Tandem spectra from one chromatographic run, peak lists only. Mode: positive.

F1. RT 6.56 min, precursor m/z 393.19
89.0596 [29],
107.0854 [38],
157.1011 [30],
171.1170 [31],
173.0962 [28],
199.1123 [27],
227.1071 [27],
241.1227 [29],
255.1379 [28],
269.1191 [27],
269.1523 [27],
311.1645 [29],
315.1592 [35],
329.1748 [49],
357.1697 [47],
375.1386 [29],
375.1816 [60],
393.1906 [100]

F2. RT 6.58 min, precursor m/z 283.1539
107.0855 [31],
111.0806 [18],
113.0599 [21],
121.1011 [17],
125.0963 [100],
149.0964 [16],
163.1123 [18],
177.0914 [17],
181.0860 [36],
191.1065 [17],
205.1226 [27],
219.1383 [17],
223.1324 [36],
225.1120 [17],
233.1175 [19],
247.1325 [16],
265.1436 [36],
283.1541 [17]

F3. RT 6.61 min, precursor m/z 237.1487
93.0699 [3],
99.0441 [3],
107.0856 [3],
109.0648 [3],
119.0857 [3],
121.0648 [5],
131.0856 [4],
133.1012 [2],
135.0805 [5],
137.0597 [5],
139.0753 [3],
159.1170 [24],
163.0754 [8],
173.1327 [3],
177.1273 [7],
181.0860 [13],
219.1382 [9],
237.1486 [100]

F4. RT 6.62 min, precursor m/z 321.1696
119.0856 [17],
143.0860 [22],
145.1013 [29],
157.1013 [18],
159.1167 [20],
161.0963 [31],
171.1170 [26],
173.0963 [19],
187.1119 [19],
189.1275 [18],
229.1231 [18],
233.1168 [17],
243.1382 [23],
257.1541 [39],
275.1642 [29],
285.1487 [27],
303.1591 [49],
321.1696 [100]

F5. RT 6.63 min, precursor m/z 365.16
93.0699 [25],
157.1014 [25],
171.1170 [32],
213.1273 [26],
241.1226 [33],
259.1333 [29],
273.1489 [30],
283.1692 [26],
287.1280 [32],
301.1437 [39],
301.1795 [43],
305.1388 [28],
319.1539 [35],
329.1382 [29],
329.1752 [46],
347.1490 [51],
347.1861 [55],
365.1586 [100]

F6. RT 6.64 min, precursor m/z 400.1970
204.1749 [100],
259.1328 [34],
273.1490 [27],
287.1277 [46],
291.1590 [24],
301.1436 [28],
305.1382 [45],
319.1540 [58],
319.1914 [24],
323.1488 [26],
333.1333 [44],
337.1647 [44],
347.1491 [44],
347.1859 [33],
351.1435 [53],
365.1595 [93],
365.1975 [28],
383.1697 [53]

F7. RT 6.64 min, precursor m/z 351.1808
119.0858 [33],
133.1012 [41],
145.1014 [40],
157.1014 [42],
159.1170 [40],
171.1171 [34],
173.0960 [38],
213.1275 [34],
217.1225 [39],
227.1435 [34],
273.1485 [39],
287.1645 [65],
305.1383 [35],
305.1747 [37],
315.1589 [61],
333.1330 [35],
333.1696 [90],
351.1807 [100]

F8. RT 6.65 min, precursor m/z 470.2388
109.0649 [44],
240.2068 [73],
343.1539 [57],
357.1706 [68],
371.1880 [53],
375.1391 [49],
375.1853 [46],
385.1646 [43],
389.1548 [68],
389.2007 [51],
403.1824 [54],
407.1626 [45],
417.1501 [45],
417.1967 [81],
421.1408 [55],
435.1599 [67],
435.2124 [100],
447.3457 [45]

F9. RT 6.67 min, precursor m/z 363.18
119.0856 [23],
145.1012 [23],
183.1172 [23],
199.1122 [21],
213.1275 [24],
225.1275 [21],
243.1382 [22],
257.1538 [29],
271.1697 [31],
281.1538 [24],
285.1489 [29],
299.1642 [52],
317.1753 [36],
320.1365 [22],
327.1588 [28],
345.1329 [21],
345.1700 [57],
363.1805 [100]

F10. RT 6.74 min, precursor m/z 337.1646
119.0856 [35],
145.1015 [31],
157.1016 [31],
159.1172 [32],
171.1172 [31],
175.1121 [28],
213.1279 [39],
217.1230 [28],
231.1381 [31],
245.1539 [32],
259.1332 [39],
273.1489 [53],
277.1439 [33],
291.1593 [40],
301.1436 [40],
319.1540 [79],
319.1911 [35],
337.1639 [100]

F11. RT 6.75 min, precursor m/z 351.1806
157.1016 [50],
159.1169 [41],
161.0964 [42],
187.1122 [41],
199.1114 [41],
203.1067 [46],
213.1275 [48],
217.1229 [42],
227.1438 [45],
255.1381 [49],
259.1329 [47],
273.1485 [59],
287.1642 [85],
305.1746 [50],
315.1587 [62],
333.1698 [100],
333.2062 [44],
351.1806 [99]

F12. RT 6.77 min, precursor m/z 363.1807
119.0859 [21],
157.1013 [26],
171.1170 [24],
173.0963 [20],
211.1127 [20],
215.1065 [22],
229.1226 [21],
239.1440 [24],
257.1542 [29],
267.1380 [20],
271.1685 [22],
285.1486 [28],
299.1643 [43],
303.1599 [22],
317.1753 [40],
327.1593 [37],
345.1700 [75],
363.1804 [100]

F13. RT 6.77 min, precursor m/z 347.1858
159.1168 [25],
171.1171 [27],
173.1326 [29],
199.1121 [29],
201.1275 [34],
227.1069 [25],
241.1223 [25],
241.1588 [25],
255.1377 [26],
269.1539 [42],
283.1693 [50],
287.1646 [25],
301.1439 [26],
301.1800 [29],
311.1637 [63],
329.1387 [26],
329.1753 [89],
347.1856 [100]

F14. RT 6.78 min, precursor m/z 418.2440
83.0493 [8],
85.0286 [2],
95.0854 [3],
101.0598 [15],
111.0441 [45],
123.0806 [3],
128.1071 [43],
129.0547 [23],
141.0908 [2],
147.0653 [6],
156.1021 [70],
169.0861 [22],
187.0966 [18],
214.1441 [18],
227.1279 [18],
245.1384 [100],
369.1547 [2],
400.2344 [6]

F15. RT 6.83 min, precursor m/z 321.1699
107.0855 [26],
133.1014 [25],
145.1012 [27],
159.1173 [32],
161.0964 [24],
171.1172 [27],
173.0963 [28],
173.1322 [27],
201.1278 [32],
215.1077 [23],
215.1434 [33],
243.1378 [42],
257.1538 [44],
261.1482 [39],
275.1644 [34],
285.1486 [42],
303.1591 [70],
321.1696 [100]

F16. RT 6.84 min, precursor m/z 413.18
93.0701 [11],
99.0442 [11],
105.0702 [11],
107.0855 [14],
109.0650 [13],
119.0860 [15],
123.0805 [11],
133.1016 [11],
145.1017 [11],
159.0812 [11],
177.0919 [11],
227.0902 [22],
317.1393 [11],
378.1593 [12],
378.2020 [11],
381.1455 [12],
396.1689 [14],
413.1788 [100]

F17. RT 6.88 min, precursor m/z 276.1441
87.0442 [22],
136.0757 [3],
155.0704 [100],
173.0810 [21],
183.1015 [2],
191.0919 [2],
241.1069 [10],
244.0961 [4],
248.1259 [3],
259.1176 [46],
276.1425 [10]

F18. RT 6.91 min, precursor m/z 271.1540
83.0493 [31],
85.0650 [36],
95.0855 [39],
109.0650 [29],
111.0807 [43],
119.0856 [40],
121.1011 [35],
133.1013 [32],
148.0757 [29],
151.1121 [32],
161.0969 [31],
169.0864 [100],
175.1119 [37],
179.0709 [32],
193.1226 [63],
211.1330 [31],
221.1177 [59],
253.1412 [38]

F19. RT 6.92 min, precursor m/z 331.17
106.0651 [5],
132.0808 [3],
134.0600 [3],
136.0758 [17],
148.0757 [46],
174.0914 [5],
176.0708 [7],
180.1020 [100],
194.0813 [16],
208.0970 [62],
229.1348 [5],
257.1282 [2],
271.1439 [11],
299.1385 [7],
303.1698 [4]

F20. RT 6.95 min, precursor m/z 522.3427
81.0701 [2],
93.0700 [4],
95.0855 [2],
99.0441 [2],
105.0699 [2],
107.0857 [2],
109.0649 [3],
110.0966 [44],
119.0858 [2],
133.1015 [2],
135.0804 [2],
151.0757 [2],
416.3159 [7],
434.3264 [15],
486.3261 [4],
487.1975 [2],
504.3322 [17],
522.3430 [100]

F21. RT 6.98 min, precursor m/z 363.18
119.0856 [29],
145.1016 [22],
157.1012 [26],
163.1116 [21],
173.0965 [22],
225.1273 [21],
239.1440 [23],
243.1382 [25],
257.1537 [27],
271.1686 [29],
285.1487 [33],
299.1643 [53],
303.1597 [23],
317.1751 [35],
327.1590 [32],
331.1241 [30],
345.1700 [71],
363.1797 [100]

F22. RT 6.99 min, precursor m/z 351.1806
107.0857 [46],
123.0806 [54],
145.1012 [41],
157.1011 [37],
159.1174 [40],
187.1117 [41],
231.1381 [38],
245.1172 [36],
245.1533 [41],
255.1379 [40],
259.1328 [43],
273.1485 [45],
287.1292 [66],
287.1643 [61],
305.1747 [40],
315.1584 [55],
333.1697 [87],
351.1808 [100]

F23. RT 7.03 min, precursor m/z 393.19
109.0651 [42],
119.0856 [33],
131.0859 [32],
145.1012 [43],
157.1016 [39],
171.1172 [34],
241.1231 [40],
255.1371 [50],
269.1534 [41],
287.1648 [41],
297.1487 [41],
311.1642 [38],
315.1594 [42],
329.1749 [51],
347.1861 [42],
357.1698 [57],
375.1816 [78],
393.1920 [100]

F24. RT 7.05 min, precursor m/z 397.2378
109.0649 [19],
119.0857 [25],
133.1013 [21],
135.0802 [20],
145.1014 [26],
147.0807 [21],
151.0755 [23],
161.0957 [20],
171.1167 [31],
173.0966 [20],
199.1120 [20],
213.1279 [25],
217.1228 [24],
241.1231 [20],
301.1435 [20],
319.1539 [22],
362.1681 [22],
397.2404 [100]

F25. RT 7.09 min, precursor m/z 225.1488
81.0701 [8],
85.0649 [8],
95.0856 [10],
99.0442 [7],
107.0857 [14],
109.1013 [100],
119.0856 [10],
121.1013 [18],
123.0806 [8],
131.0856 [7],
147.1170 [23],
149.0963 [32],
161.1326 [9],
165.0912 [19],
165.1276 [14],
189.1275 [18],
207.1382 [21],
225.1486 [36]

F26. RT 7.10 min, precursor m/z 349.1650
107.0857 [22],
145.1012 [23],
159.1172 [22],
171.1169 [27],
211.1127 [22],
229.1224 [23],
243.1379 [29],
257.1531 [29],
271.1330 [30],
285.1490 [26],
285.1847 [21],
289.1438 [23],
303.1591 [35],
313.1794 [28],
317.1475 [41],
331.1537 [43],
331.1903 [39],
349.1648 [100]

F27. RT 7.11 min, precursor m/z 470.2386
93.0700 [39],
107.0858 [42],
109.0649 [39],
187.1121 [34],
229.1228 [34],
297.1491 [34],
311.1643 [37],
325.1435 [40],
339.1599 [35],
357.1695 [65],
375.1836 [55],
393.1944 [43],
403.1771 [60],
417.1921 [80],
421.1452 [37],
421.1925 [100],
435.1594 [44],
435.2097 [68]

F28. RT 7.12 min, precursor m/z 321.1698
95.0856 [31],
107.0856 [20],
119.0855 [22],
131.0858 [21],
145.1015 [21],
157.1014 [19],
159.1167 [25],
171.1171 [19],
187.1120 [23],
215.1074 [23],
215.1433 [22],
243.1382 [35],
257.1537 [33],
261.1486 [29],
275.1642 [35],
285.1486 [26],
303.1587 [57],
321.1692 [100]

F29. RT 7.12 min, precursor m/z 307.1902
109.0649 [9],
123.0805 [13],
127.0754 [5],
149.0962 [4],
151.0755 [100],
189.1275 [28],
207.1381 [43],
213.1273 [5],
229.1223 [4],
231.1380 [4],
233.1172 [4],
247.1316 [4],
249.1485 [6],
261.1491 [4],
271.1692 [6],
289.1436 [7],
289.1798 [10],
307.1900 [26]

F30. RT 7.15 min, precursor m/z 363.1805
107.0858 [17],
109.0648 [18],
145.1015 [18],
147.0806 [17],
157.1015 [17],
171.1167 [20],
225.1278 [19],
239.1433 [18],
243.1381 [21],
257.1536 [23],
271.1694 [19],
285.1485 [23],
299.1643 [35],
303.1594 [22],
317.1748 [36],
327.1589 [26],
345.1702 [53],
363.1821 [100]

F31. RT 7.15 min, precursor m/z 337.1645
97.0286 [30],
101.0599 [49],
102.0633 [20],
115.0755 [38],
116.0788 [23],
151.0756 [35],
161.0965 [19],
189.1277 [18],
217.1229 [21],
235.1331 [100],
245.1542 [18],
259.1333 [26],
273.1489 [23],
291.1593 [21],
301.1434 [18],
319.1545 [39],
319.1908 [20],
337.1636 [46]

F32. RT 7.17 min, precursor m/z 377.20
149.0962 [24],
157.1012 [22],
171.1163 [24],
173.0962 [24],
183.1169 [23],
197.1329 [22],
225.1280 [25],
229.1223 [22],
281.1533 [23],
285.1485 [22],
299.1644 [31],
313.1800 [22],
331.1534 [24],
331.1914 [22],
341.1757 [23],
359.1481 [27],
359.1860 [47],
377.1969 [100]

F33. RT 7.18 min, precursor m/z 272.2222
100.0758 [76],
160.0971 [100],
272.2216 [59]

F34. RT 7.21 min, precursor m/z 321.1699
107.0857 [38],
145.1012 [27],
157.1011 [25],
159.1169 [24],
161.0964 [22],
171.1166 [26],
187.1122 [25],
201.1277 [22],
215.1428 [23],
229.1228 [22],
243.1385 [32],
257.1535 [31],
261.1469 [24],
275.1643 [38],
285.1488 [28],
303.1592 [62],
303.1955 [28],
321.1698 [100]

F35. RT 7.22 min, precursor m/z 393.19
107.0855 [29],
109.0651 [28],
121.0650 [40],
142.0863 [63],
145.1014 [27],
171.1171 [28],
173.0967 [29],
187.1115 [27],
199.1121 [27],
255.1380 [31],
269.1526 [29],
297.1484 [35],
315.1588 [36],
329.1754 [43],
347.1861 [30],
357.1694 [52],
375.1800 [53],
393.1900 [100]

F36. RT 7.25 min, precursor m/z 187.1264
83.0857 [21],
88.0216 [100],
105.0481 [4],
142.0686 [5],
187.1264 [50]

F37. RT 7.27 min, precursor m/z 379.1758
107.0858 [27],
133.1011 [27],
145.1010 [30],
157.1014 [28],
171.1170 [32],
173.0965 [28],
213.1279 [29],
241.1222 [33],
255.1383 [35],
259.1324 [29],
273.1485 [35],
301.1435 [39],
315.1591 [36],
333.1695 [31],
347.1497 [27],
361.1624 [50],
361.2044 [30],
379.1742 [100]

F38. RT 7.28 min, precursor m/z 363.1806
87.0442 [87],
88.0475 [21],
107.0855 [20],
109.0651 [21],
145.1012 [28],
157.1014 [25],
171.1170 [27],
187.1117 [21],
257.1537 [24],
267.1380 [21],
271.1675 [23],
285.1483 [34],
299.1641 [47],
303.1596 [21],
317.1752 [34],
327.1585 [30],
345.1700 [67],
363.1797 [100]

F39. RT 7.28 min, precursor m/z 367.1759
105.0701 [48],
107.0855 [52],
119.0858 [43],
133.1013 [56],
159.1171 [52],
161.0963 [45],
187.1120 [40],
229.1232 [50],
243.1388 [50],
257.1173 [41],
271.1331 [43],
289.1435 [48],
303.1589 [48],
317.1383 [47],
331.1534 [40],
349.1658 [50],
349.2006 [45],
367.1749 [100]

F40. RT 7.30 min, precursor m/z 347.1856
119.0854 [22],
121.1012 [18],
157.1017 [27],
159.1170 [22],
171.1173 [23],
213.1282 [20],
227.1446 [19],
241.1236 [22],
255.1383 [20],
269.1527 [22],
283.1694 [26],
287.1644 [19],
301.1438 [18],
301.1794 [31],
311.1640 [30],
329.1378 [20],
329.1749 [52],
347.1852 [100]

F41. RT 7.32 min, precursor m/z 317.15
90.0551 [6],
107.0858 [4],
134.0601 [4],
145.1015 [4],
147.0776 [4],
152.0707 [8],
153.1273 [4],
169.1016 [4],
200.1647 [4],
228.1603 [5],
229.1341 [100],
255.1497 [15],
257.1292 [46],
257.1537 [4],
271.1444 [49],
289.1546 [56],
299.1378 [35],
299.1652 [5]

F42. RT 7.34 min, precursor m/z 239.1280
105.0336 [100],
105.0699 [4],
107.0857 [4],
109.0649 [3],
119.0857 [6],
121.1013 [4],
123.0805 [3],
133.1011 [6],
147.0806 [4],
161.0962 [7],
163.0755 [90],
165.0909 [4],
179.1069 [15],
193.1230 [4],
207.1016 [10],
221.1178 [5],
221.1536 [6],
239.1259 [5]

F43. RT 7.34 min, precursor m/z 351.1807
109.1013 [42],
119.0856 [44],
121.1011 [43],
133.1010 [38],
145.1013 [53],
157.1015 [38],
161.0960 [41],
171.1168 [42],
185.1327 [39],
213.1275 [41],
217.1226 [45],
259.1701 [38],
273.1488 [41],
287.1645 [61],
305.1749 [40],
315.1583 [50],
333.1698 [80],
351.1794 [100]

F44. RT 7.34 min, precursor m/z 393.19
107.0856 [21],
109.0649 [22],
119.0855 [23],
145.1013 [22],
171.1171 [26],
185.1330 [28],
215.1071 [19],
255.1373 [23],
269.1538 [33],
273.1484 [20],
297.1491 [19],
315.1584 [26],
329.1758 [19],
347.1855 [20],
357.1699 [19],
361.1653 [25],
375.1803 [31],
393.1903 [100]

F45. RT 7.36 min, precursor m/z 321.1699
107.0857 [24],
119.0854 [25],
133.1012 [27],
145.1011 [28],
157.1013 [22],
159.1169 [29],
187.1118 [25],
201.1273 [27],
215.1071 [23],
215.1430 [27],
229.1227 [27],
243.1377 [36],
257.1537 [33],
261.1488 [30],
275.1644 [36],
285.1484 [29],
303.1589 [63],
321.1695 [100]

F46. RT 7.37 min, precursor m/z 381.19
121.1012 [58],
123.0805 [65],
157.1011 [56],
173.0965 [59],
187.1120 [58],
215.1077 [59],
243.1376 [64],
257.1545 [62],
271.1335 [57],
285.1487 [78],
303.1592 [67],
317.1756 [64],
331.1543 [60],
345.1693 [65],
346.1710 [55],
363.1811 [100],
364.1833 [65],
381.1906 [98]

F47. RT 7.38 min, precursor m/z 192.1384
91.0542 [2],
100.0757 [15],
119.0492 [73],
192.1383 [100]

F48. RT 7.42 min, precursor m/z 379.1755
95.0857 [18],
109.0649 [17],
119.0855 [20],
120.1021 [18],
171.1165 [17],
185.1319 [15],
213.1273 [16],
241.1230 [18],
255.1381 [18],
273.1487 [17],
301.1433 [25],
319.1545 [18],
329.1389 [16],
343.1544 [16],
347.1535 [19],
361.1639 [27],
361.2030 [18],
379.1743 [100]

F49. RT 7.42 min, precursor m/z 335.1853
95.0858 [26],
107.0855 [27],
119.0856 [30],
133.1014 [26],
157.1012 [26],
173.0960 [24],
187.1123 [27],
215.1068 [25],
229.1231 [29],
243.1378 [29],
257.1536 [26],
271.1693 [36],
289.1435 [26],
289.1797 [29],
299.1642 [35],
317.1387 [28],
317.1751 [58],
335.1852 [100]

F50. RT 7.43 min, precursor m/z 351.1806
109.0649 [36],
121.1013 [34],
123.0804 [32],
135.0804 [33],
145.1012 [35],
157.1014 [36],
159.1166 [36],
171.1168 [33],
175.1118 [32],
185.1320 [35],
245.1534 [37],
255.1376 [39],
259.1694 [31],
273.1487 [50],
287.1639 [49],
315.1588 [41],
333.1692 [84],
351.1792 [100]

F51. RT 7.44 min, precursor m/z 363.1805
107.0858 [22],
119.0859 [22],
145.1010 [19],
157.1013 [28],
171.1172 [18],
173.0962 [18],
239.1432 [18],
243.1372 [19],
257.1538 [20],
271.1698 [23],
285.1486 [26],
299.1642 [31],
303.1594 [24],
317.1753 [27],
327.1590 [30],
331.1541 [21],
345.1702 [41],
363.1796 [100]

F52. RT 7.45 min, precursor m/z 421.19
81.0701 [64],
105.0698 [62],
107.0853 [56],
117.0549 [94],
119.0856 [80],
123.0804 [62],
133.1010 [66],
145.1011 [81],
157.1004 [70],
173.0965 [66],
199.1117 [57],
283.1324 [66],
297.1479 [68],
325.1792 [69],
343.1532 [60],
389.1583 [100],
403.1671 [92],
403.2114 [59]

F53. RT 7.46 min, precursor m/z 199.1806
83.0856 [13],
100.0756 [97],
117.1022 [7],
199.1804 [100]

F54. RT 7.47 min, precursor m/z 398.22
75.1000 [15],
100.0757 [24],
101.0791 [6],
117.1024 [2],
199.1806 [100],
200.1841 [93],
303.1590 [2],
317.1750 [2],
345.1702 [2],
349.1646 [3],
363.1805 [4],
381.1950 [2]

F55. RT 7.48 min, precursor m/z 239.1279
95.0856 [4],
105.0336 [100],
107.0855 [5],
119.0856 [6],
121.0650 [7],
123.0442 [4],
123.0806 [5],
133.1012 [6],
147.0807 [5],
151.0755 [5],
151.1120 [5],
161.0962 [9],
163.0755 [95],
165.0912 [4],
179.1068 [13],
207.1019 [8],
221.1171 [5],
239.1252 [5]

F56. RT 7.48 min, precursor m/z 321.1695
105.0700 [10],
107.0854 [11],
145.1011 [11],
157.1015 [13],
159.1170 [12],
175.1117 [12],
187.1116 [12],
197.1328 [14],
201.1277 [11],
215.1431 [13],
229.1224 [10],
243.1384 [19],
257.1533 [19],
261.1479 [12],
275.1637 [20],
285.1479 [16],
303.1582 [30],
321.1676 [100]

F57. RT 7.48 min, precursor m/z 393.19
95.0857 [33],
107.0854 [35],
119.0856 [46],
123.0804 [34],
131.0854 [36],
157.1015 [35],
171.1168 [39],
173.0963 [37],
255.1381 [33],
269.1553 [34],
297.1499 [35],
315.1602 [50],
333.1718 [34],
343.1546 [35],
357.1686 [38],
361.1655 [42],
375.1792 [67],
393.1896 [100]

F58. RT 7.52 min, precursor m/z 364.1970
83.0493 [4],
101.0598 [9],
111.0442 [28],
115.0755 [5],
129.0547 [13],
143.0704 [6],
147.0653 [3],
161.0811 [4],
169.0862 [3],
187.0967 [100],
201.1123 [55]

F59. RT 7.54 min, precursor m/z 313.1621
81.0702 [10],
95.0855 [12],
105.0698 [12],
107.0858 [12],
119.0855 [15],
121.1012 [11],
123.0804 [11],
131.0856 [10],
133.1014 [14],
151.0753 [11],
157.1012 [11],
161.0961 [12],
175.1115 [11],
193.0866 [12],
203.1062 [13],
249.1486 [15],
263.1279 [10],
313.1622 [100]

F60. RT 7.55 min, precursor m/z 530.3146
81.0701 [17],
85.0651 [13],
89.0600 [8],
95.0855 [13],
99.0441 [27],
105.0699 [16],
107.0856 [15],
109.0651 [16],
121.1011 [17],
123.0804 [15],
138.0221 [14],
156.0326 [93],
157.1016 [8],
167.0710 [8],
201.1640 [13],
339.2688 [23],
447.3466 [19],
494.2939 [100]

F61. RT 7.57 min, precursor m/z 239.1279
83.0493 [16],
105.0336 [100],
109.1013 [11],
119.0857 [10],
121.1014 [8],
123.0805 [9],
133.1012 [11],
151.1118 [9],
161.0961 [12],
163.0755 [96],
163.1117 [11],
179.1068 [27],
193.1226 [12],
197.1174 [32],
207.1016 [9],
221.1170 [12],
221.1530 [8],
239.1273 [41]

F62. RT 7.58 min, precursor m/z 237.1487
93.0700 [7],
107.0857 [5],
113.0598 [8],
123.0805 [31],
124.0884 [6],
125.0962 [16],
135.1169 [7],
145.1013 [10],
149.1326 [6],
159.1170 [7],
163.1119 [6],
177.0915 [5],
177.1275 [16],
187.1120 [5],
193.1226 [5],
205.1224 [6],
219.1383 [10],
237.1488 [100]

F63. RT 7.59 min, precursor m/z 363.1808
107.0856 [21],
157.1018 [24],
159.1170 [23],
171.1171 [24],
183.1171 [23],
239.1433 [23],
243.1380 [23],
271.1693 [22],
281.0916 [31],
281.1529 [22],
285.1488 [29],
299.1645 [32],
313.1165 [36],
317.1746 [28],
327.1589 [28],
345.1699 [50],
345.2065 [21],
363.1793 [100]

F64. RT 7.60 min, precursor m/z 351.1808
95.0855 [43],
107.0856 [45],
115.0756 [63],
133.1012 [43],
145.1013 [48],
171.1165 [53],
213.1274 [46],
217.1224 [38],
231.1380 [40],
259.1321 [42],
273.1484 [64],
287.1644 [47],
291.1593 [38],
305.1747 [42],
315.1589 [57],
319.1536 [38],
333.1697 [70],
351.1798 [100]

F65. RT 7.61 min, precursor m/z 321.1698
93.0700 [25],
107.0857 [29],
119.0857 [24],
121.1013 [35],
145.1011 [27],
159.1168 [24],
161.0965 [26],
171.1170 [24],
173.0964 [25],
179.1068 [38],
187.1116 [24],
215.1431 [24],
243.1379 [32],
257.1536 [39],
261.1484 [26],
275.1642 [31],
303.1590 [62],
321.1688 [100]

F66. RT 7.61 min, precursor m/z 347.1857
93.0700 [17],
95.0857 [20],
107.0856 [17],
119.0856 [21],
131.0857 [15],
145.1012 [19],
157.1013 [19],
159.1168 [16],
171.1170 [18],
185.0965 [17],
255.1375 [16],
269.1536 [19],
283.1693 [26],
287.1646 [17],
301.1798 [25],
311.1643 [22],
329.1749 [51],
347.1852 [100]

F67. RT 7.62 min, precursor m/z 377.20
81.0701 [22],
107.0856 [24],
119.0855 [26],
133.1013 [21],
157.1018 [20],
161.0966 [21],
183.1170 [21],
185.1327 [19],
199.1119 [19],
239.1441 [19],
299.1646 [21],
313.1797 [20],
317.1751 [20],
341.1749 [26],
345.1710 [22],
359.1479 [19],
359.1859 [45],
377.1951 [100]

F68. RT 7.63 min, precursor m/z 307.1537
95.0857 [34],
107.0854 [34],
109.0649 [34],
119.0856 [39],
133.1013 [35],
145.1013 [38],
151.0756 [38],
159.1171 [52],
173.0963 [35],
173.1327 [34],
187.1120 [47],
201.1275 [41],
229.1226 [46],
247.1328 [38],
261.1484 [40],
289.1434 [57],
289.1795 [62],
307.1535 [100]

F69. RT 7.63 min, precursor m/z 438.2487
85.0651 [7],
93.0700 [7],
114.0551 [24],
121.1014 [7],
206.1179 [16],
307.1939 [7],
343.1556 [8],
357.1705 [9],
357.2083 [7],
375.1789 [8],
385.2040 [10],
389.1567 [10],
402.2319 [7],
403.1685 [18],
403.2234 [11],
420.2393 [100],
421.1795 [13],
438.2508 [62]

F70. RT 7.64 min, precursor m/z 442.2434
107.0857 [63],
273.1487 [65],
287.1281 [57],
315.1595 [59],
333.1689 [57],
347.1513 [70],
347.1822 [59],
357.1707 [61],
361.1639 [64],
365.1572 [58],
375.1399 [64],
375.1838 [79],
379.1741 [62],
389.1981 [66],
393.1484 [100],
393.2007 [58],
407.1609 [93],
407.2166 [77]

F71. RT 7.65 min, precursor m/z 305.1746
107.0855 [20],
119.0855 [23],
133.1014 [20],
145.1013 [25],
157.1013 [24],
159.1171 [25],
171.1170 [21],
187.1121 [18],
199.1485 [19],
203.1066 [22],
227.1436 [21],
241.1596 [23],
245.1163 [19],
245.1534 [33],
259.1692 [35],
269.1536 [24],
287.1642 [76],
305.1742 [100]

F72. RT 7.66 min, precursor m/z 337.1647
107.0855 [41],
119.0857 [35],
145.1012 [40],
151.0755 [32],
157.1012 [37],
171.1170 [34],
217.1224 [33],
231.1382 [34],
235.1327 [49],
245.1535 [36],
259.1330 [45],
273.1520 [33],
273.1833 [36],
291.1592 [36],
301.1799 [40],
319.1536 [49],
319.1904 [49],
337.1638 [100]

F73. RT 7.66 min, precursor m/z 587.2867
242.1420 [6],
286.1313 [3],
333.1838 [4],
337.1412 [2],
392.1978 [3],
406.2138 [4],
450.2028 [10],
465.2264 [100],
587.2907 [16]

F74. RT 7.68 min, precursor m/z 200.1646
75.1000 [28],
81.0701 [100],
83.0857 [11],
85.0649 [55],
95.0856 [97],
97.0648 [10],
99.0805 [9],
100.0757 [14],
101.0791 [10],
105.0701 [13],
119.0857 [13],
121.1015 [14],
123.1170 [18],
128.9507 [10],
146.9612 [10],
147.1170 [62],
165.1276 [38],
183.1383 [21]

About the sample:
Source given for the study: environmental samples
Instrument: Q Exactive
Study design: Untargeted LC-MS/MS of solid-phase extracted dissolved organic matter from coral reef waters around Moorea. Samples include reef and mesocosm incubation waters with corals and algae, plus process blanks.
Sample: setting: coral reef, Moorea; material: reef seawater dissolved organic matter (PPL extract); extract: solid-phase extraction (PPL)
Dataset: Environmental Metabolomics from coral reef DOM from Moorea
